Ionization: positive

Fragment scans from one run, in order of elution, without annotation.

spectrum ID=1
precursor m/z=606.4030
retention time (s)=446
(85.099,1)
(87.042,1)
(89.058,5)
(117.090,1)
(124.079,1)
(133.085,5)
(144.076,1)
(146.094,1)
(155.100,1)
(177.112,6)
(188.104,1)
(199.125,2)
(210.117,1)
(221.138,3)
(232.129,1)
(243.154,1)
(265.165,1)
(309.193,1)
(313.310,1)
(329.176,1)
(366.266,1)
(377.215,1)
(483.280,1)
(595.408,2)
(595.906,3)
(596.409,1)
(603.390,2)
(603.445,1)
(603.917,6)
(604.422,6)
(606.396,100)

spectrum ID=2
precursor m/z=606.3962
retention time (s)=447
(85.099,1)
(89.058,3)
(133.086,3)
(138.032,1)
(144.077,1)
(166.089,1)
(177.113,2)
(188.102,1)
(210.115,1)
(221.139,1)
(232.129,1)
(243.153,1)
(254.144,1)
(265.165,1)
(276.154,1)
(298.169,1)
(311.163,1)
(311.296,1)
(313.311,1)
(329.178,1)
(344.254,1)
(366.273,1)
(483.277,1)
(595.405,3)
(595.907,3)
(596.402,1)
(603.388,1)
(603.918,7)
(604.420,6)
(606.395,100)

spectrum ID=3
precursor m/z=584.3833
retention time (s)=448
(85.100,1)
(89.058,3)
(133.085,4)
(144.076,1)
(155.100,1)
(166.090,1)
(177.112,3)
(188.103,1)
(199.124,1)
(210.116,1)
(221.139,1)
(232.130,1)
(243.151,1)
(254.143,1)
(265.165,1)
(276.157,1)
(313.310,1)
(322.242,1)
(461.265,1)
(573.391,4)
(573.893,3)
(574.397,1)
(581.376,2)
(581.904,6)
(582.405,5)
(584.382,100)

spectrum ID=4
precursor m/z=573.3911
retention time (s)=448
(85.099,23)
(89.058,100)
(97.102,14)
(117.090,13)
(124.080,11)
(133.085,76)
(144.078,32)
(166.089,36)
(177.114,49)
(188.103,56)
(210.117,56)
(221.138,23)
(232.128,34)
(254.142,34)
(276.156,22)
(278.214,11)
(300.227,17)
(313.313,16)
(322.240,25)
(322.748,11)
(333.187,15)
(344.251,21)
(357.341,14)
(366.267,14)
(377.216,15)
(421.235,14)
(461.262,35)
(461.774,16)
(569.313,11)
(570.353,28)
(571.414,17)
(573.397,33)

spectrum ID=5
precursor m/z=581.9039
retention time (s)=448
(85.100,7)
(89.058,27)
(133.085,39)
(144.078,13)
(166.094,9)
(177.111,28)
(188.102,18)
(210.116,9)
(221.140,21)
(232.128,17)
(254.141,15)
(276.158,7)
(298.173,7)
(300.229,7)
(311.297,7)
(313.311,8)
(333.191,9)
(344.252,7)
(366.270,6)
(377.213,8)
(461.267,18)
(461.769,8)
(570.910,7)
(571.414,8)
(573.393,62)
(573.891,51)
(574.396,16)
(578.566,8)
(579.568,8)
(581.905,100)

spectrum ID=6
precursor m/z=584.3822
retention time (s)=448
(89.058,2)
(133.085,3)
(144.076,1)
(166.091,1)
(177.113,2)
(188.102,1)
(210.117,1)
(221.139,1)
(232.131,1)
(254.143,1)
(265.166,1)
(276.154,1)
(461.265,1)
(461.764,1)
(573.391,3)
(573.893,3)
(574.395,1)
(581.375,2)
(581.901,6)
(582.405,5)
(584.383,100)

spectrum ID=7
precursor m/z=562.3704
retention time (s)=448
(89.058,4)
(133.085,4)
(144.076,1)
(155.099,1)
(166.089,1)
(177.112,2)
(188.105,1)
(199.126,1)
(210.117,1)
(221.139,2)
(232.130,1)
(254.143,1)
(276.156,1)
(344.255,1)
(377.216,1)
(434.306,1)
(439.251,2)
(439.755,1)
(551.380,3)
(551.878,2)
(552.384,1)
(559.360,2)
(559.890,4)
(560.391,4)
(562.369,100)

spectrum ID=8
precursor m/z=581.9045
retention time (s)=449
(85.101,21)
(89.058,63)
(131.069,13)
(133.085,52)
(144.077,19)
(166.090,19)
(177.112,31)
(188.100,19)
(199.122,13)
(210.119,14)
(221.137,14)
(232.130,19)
(254.142,18)
(276.152,14)
(281.297,12)
(282.279,13)
(298.171,13)
(311.297,32)
(312.303,15)
(322.239,16)
(377.212,13)
(461.271,29)
(551.387,15)
(556.826,21)
(569.317,17)
(570.912,14)
(573.392,62)
(573.895,47)
(574.392,18)
(578.565,18)
(578.842,27)
(579.337,14)
(579.570,15)
(579.852,13)
(581.903,100)

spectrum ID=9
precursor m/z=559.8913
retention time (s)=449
(85.099,7)
(89.058,57)
(133.086,51)
(144.078,8)
(166.089,21)
(177.111,31)
(188.107,12)
(199.124,11)
(210.118,13)
(221.137,16)
(232.131,22)
(254.143,21)
(265.165,8)
(276.158,16)
(298.167,7)
(320.178,6)
(322.240,6)
(344.251,8)
(366.269,6)
(377.216,9)
(439.251,32)
(439.756,9)
(551.378,68)
(551.878,58)
(552.380,15)
(559.889,100)

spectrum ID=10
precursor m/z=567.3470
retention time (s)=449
(85.100,3)
(89.058,6)
(133.087,3)
(134.087,2)
(138.031,7)
(147.038,9)
(159.050,2)
(160.045,11)
(160.988,2)
(161.045,2)
(177.112,3)
(178.999,2)
(182.059,13)
(183.062,2)
(204.073,11)
(205.015,8)
(205.078,5)
(226.087,4)
(227.085,3)
(235.094,2)
(249.042,4)
(270.112,3)
(293.067,2)
(311.293,6)
(337.097,3)
(381.120,5)
(455.221,3)
(469.172,3)
(513.200,2)
(557.222,3)
(562.865,2)
(563.876,16)
(564.375,10)
(564.473,4)
(567.346,100)

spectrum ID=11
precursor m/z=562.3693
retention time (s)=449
(85.099,1)
(89.058,3)
(133.087,3)
(144.077,1)
(166.090,1)
(177.112,2)
(188.103,1)
(199.126,1)
(210.116,1)
(221.138,1)
(232.130,1)
(276.157,1)
(311.296,1)
(377.213,1)
(439.253,2)
(439.754,1)
(551.378,3)
(551.880,4)
(552.379,1)
(559.359,2)
(559.891,4)
(560.393,4)
(562.369,100)

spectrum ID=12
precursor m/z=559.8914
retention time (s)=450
(89.057,51)
(111.114,7)
(133.085,55)
(144.076,17)
(166.089,18)
(177.112,24)
(188.106,16)
(210.116,22)
(221.139,18)
(232.128,19)
(254.142,23)
(265.168,10)
(276.156,10)
(300.226,8)
(313.309,15)
(322.243,8)
(344.257,15)
(417.736,8)
(439.253,30)
(439.756,16)
(529.365,7)
(534.304,9)
(548.895,9)
(551.378,71)
(551.881,64)
(552.380,18)
(556.824,26)
(557.327,14)
(557.411,15)
(558.011,7)
(559.887,100)

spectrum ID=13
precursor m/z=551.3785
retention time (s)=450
(85.098,27)
(87.042,11)
(89.058,100)
(97.100,16)
(111.114,9)
(133.084,89)
(144.076,43)
(155.099,19)
(166.089,67)
(177.110,22)
(188.103,52)
(210.117,60)
(221.138,11)
(232.130,38)
(254.140,40)
(265.165,15)
(276.155,14)
(289.159,9)
(300.229,17)
(311.290,13)
(320.189,11)
(322.240,20)
(322.744,10)
(333.188,12)
(357.345,9)
(377.216,15)
(439.251,26)
(439.757,21)
(548.339,45)
(548.841,41)
(549.840,13)
(551.380,35)

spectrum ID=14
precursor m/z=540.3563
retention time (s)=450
(85.099,1)
(89.058,2)
(133.085,3)
(144.078,1)
(158.090,1)
(166.089,1)
(177.111,2)
(188.102,1)
(210.117,2)
(221.138,1)
(232.130,1)
(237.159,1)
(254.142,1)
(276.154,1)
(417.239,2)
(417.739,1)
(529.366,3)
(529.867,3)
(530.371,1)
(537.347,2)
(537.873,3)
(538.378,2)
(538.459,5)
(540.356,100)

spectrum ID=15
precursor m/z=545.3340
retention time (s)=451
(85.097,3)
(89.058,6)
(99.114,2)
(133.086,2)
(138.033,7)
(147.039,11)
(160.044,9)
(177.109,2)
(178.998,3)
(182.059,8)
(183.059,4)
(202.998,2)
(203.078,3)
(204.073,6)
(205.016,7)
(226.087,2)
(235.092,2)
(248.098,2)
(249.043,4)
(293.070,4)
(309.279,27)
(310.285,4)
(311.295,3)
(381.122,2)
(433.205,4)
(433.705,3)
(469.175,3)
(501.218,2)
(513.196,3)
(541.362,3)
(541.858,5)
(542.359,6)
(543.389,15)
(545.333,100)

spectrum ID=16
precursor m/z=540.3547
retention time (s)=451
(89.059,2)
(113.070,2)
(130.095,1)
(133.087,2)
(141.065,1)
(155.100,1)
(158.093,3)
(166.091,2)
(177.112,1)
(188.105,2)
(210.116,2)
(221.140,1)
(232.129,1)
(237.159,2)
(254.145,1)
(254.188,1)
(276.155,1)
(344.250,1)
(377.212,1)
(396.364,1)
(417.741,1)
(424.351,1)
(501.226,1)
(529.366,3)
(529.861,2)
(530.371,1)
(537.345,2)
(537.433,1)
(537.874,2)
(538.368,2)
(538.458,12)
(540.355,100)

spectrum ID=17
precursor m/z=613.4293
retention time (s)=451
(85.099,1)
(141.162,1)
(184.072,1)
(199.207,1)
(287.944,1)
(309.284,1)
(319.191,1)
(331.174,1)
(534.307,1)
(611.338,1)
(611.407,2)
(611.862,1)
(613.429,100)

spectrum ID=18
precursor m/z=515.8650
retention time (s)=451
(85.100,12)
(89.058,100)
(97.100,11)
(133.085,53)
(144.077,19)
(159.075,7)
(166.090,20)
(177.111,29)
(188.101,20)
(199.125,13)
(210.116,23)
(221.141,11)
(232.130,29)
(254.144,22)
(282.284,8)
(289.161,12)
(298.169,10)
(300.225,8)
(322.238,14)
(344.260,8)
(366.267,11)
(377.214,12)
(395.226,53)
(395.721,13)
(396.234,9)
(507.353,56)
(507.853,27)
(508.350,8)
(513.362,11)

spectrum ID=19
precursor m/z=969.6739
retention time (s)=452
(965.722,3)
(966.729,1)
(967.703,1)
(969.674,100)

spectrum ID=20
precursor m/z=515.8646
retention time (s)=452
(85.096,23)
(89.056,79)
(133.086,76)
(166.090,27)
(177.114,38)
(178.124,32)
(188.103,65)
(210.120,42)
(232.123,23)
(233.108,22)
(254.143,52)
(300.228,28)
(300.727,25)
(309.273,54)
(333.188,27)
(355.194,40)
(357.341,33)
(374.206,23)
(395.225,66)
(395.727,52)
(423.367,25)
(435.312,24)
(490.281,27)
(491.089,22)
(493.087,23)
(495.367,22)
(507.350,87)
(507.857,58)
(508.346,27)
(512.428,23)
(513.350,63)
(513.400,58)
(514.351,33)
(515.865,100)

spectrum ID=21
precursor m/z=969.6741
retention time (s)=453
(133.086,1)
(965.720,4)
(966.721,1)
(967.716,1)
(969.673,100)

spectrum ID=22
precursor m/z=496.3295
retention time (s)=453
(87.043,1)
(89.058,3)
(113.130,1)
(133.084,4)
(144.073,1)
(146.091,1)
(166.092,2)
(177.109,2)
(188.101,1)
(210.117,2)
(221.137,1)
(232.128,1)
(243.150,1)
(249.043,2)
(282.285,1)
(373.212,2)
(373.719,1)
(377.212,1)
(485.342,3)
(485.837,1)
(493.319,2)
(493.821,1)
(494.352,1)
(494.436,1)
(496.329,100)

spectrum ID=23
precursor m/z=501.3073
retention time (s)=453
(89.059,9)
(107.084,5)
(138.032,12)
(139.032,4)
(147.037,11)
(160.045,6)
(160.991,5)
(182.058,15)
(183.058,3)
(204.068,8)
(226.084,11)
(227.127,9)
(245.138,11)
(249.042,7)
(309.279,100)
(310.281,18)
(313.273,13)
(314.285,4)
(337.098,5)
(389.181,12)
(389.682,3)
(483.373,15)
(498.405,3)
(499.358,22)
(499.395,25)
(501.307,80)

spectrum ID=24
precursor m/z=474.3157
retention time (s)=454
(85.101,1)
(89.057,4)
(124.077,1)
(133.084,4)
(145.089,1)
(155.099,1)
(166.090,2)
(177.110,2)
(178.122,1)
(188.103,1)
(195.133,1)
(205.021,1)
(210.118,2)
(221.108,1)
(221.137,1)
(235.133,1)
(254.140,1)
(309.280,6)
(310.317,1)
(329.693,1)
(351.201,3)
(351.696,1)
(427.359,1)
(428.366,1)
(459.346,1)
(463.324,3)
(471.312,3)
(471.359,2)
(471.807,4)
(472.313,2)
(472.393,1)
(474.315,100)

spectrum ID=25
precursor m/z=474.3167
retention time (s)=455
(85.098,1)
(89.030,1)
(89.058,3)
(91.047,1)
(93.068,1)
(133.088,2)
(155.105,1)
(160.043,1)
(166.093,2)
(177.117,1)
(203.055,1)
(233.114,2)
(265.166,2)
(283.248,2)
(299.065,1)
(309.282,6)
(311.281,2)
(311.337,1)
(329.194,1)
(351.202,3)
(351.699,1)
(377.224,1)
(399.328,1)
(404.208,1)
(409.193,1)
(411.829,1)
(457.315,1)
(459.381,1)
(463.322,1)
(471.313,3)
(471.359,2)
(471.809,2)
(472.318,2)
(472.360,2)
(472.431,1)
(474.316,100)

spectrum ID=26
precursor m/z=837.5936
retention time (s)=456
(89.056,1)
(184.073,1)
(555.298,1)
(833.643,1)
(834.645,1)
(837.593,100)

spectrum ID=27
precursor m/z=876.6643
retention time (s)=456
(89.057,9)
(90.060,2)
(97.099,3)
(117.091,5)
(128.065,2)
(131.071,3)
(133.085,12)
(141.166,4)
(177.110,7)
(184.073,4)
(199.205,2)
(222.139,2)
(233.010,2)
(261.038,2)
(283.072,2)
(311.293,3)
(313.273,3)
(313.312,4)
(317.026,2)
(327.194,2)
(353.222,2)
(437.235,3)
(523.359,3)
(555.291,7)
(556.298,4)
(591.259,3)
(592.315,2)
(815.605,5)
(834.458,2)
(859.632,6)
(860.640,2)
(861.630,3)
(872.530,3)
(873.569,6)
(874.563,7)
(876.663,100)

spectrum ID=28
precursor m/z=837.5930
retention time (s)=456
(184.075,1)
(833.643,1)
(834.647,1)
(837.593,100)

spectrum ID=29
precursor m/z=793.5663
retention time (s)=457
(184.075,1)
(789.615,1)
(790.517,1)
(790.612,1)
(791.518,1)
(793.565,100)

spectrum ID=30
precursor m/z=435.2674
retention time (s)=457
(85.099,5)
(138.033,22)
(140.030,3)
(147.037,6)
(160.046,15)
(160.988,6)
(178.928,4)
(179.000,4)
(179.152,5)
(180.139,30)
(182.056,12)
(183.058,5)
(187.003,3)
(197.165,15)
(204.072,12)
(204.907,3)
(205.014,11)
(207.017,4)
(235.083,3)
(237.991,6)
(249.040,4)
(264.267,6)
(275.057,4)
(282.279,63)
(283.283,12)
(293.070,15)
(295.056,3)
(319.083,4)
(323.139,24)
(324.143,4)
(361.173,3)
(381.119,6)
(425.144,4)
(425.290,6)
(425.800,10)
(435.268,100)
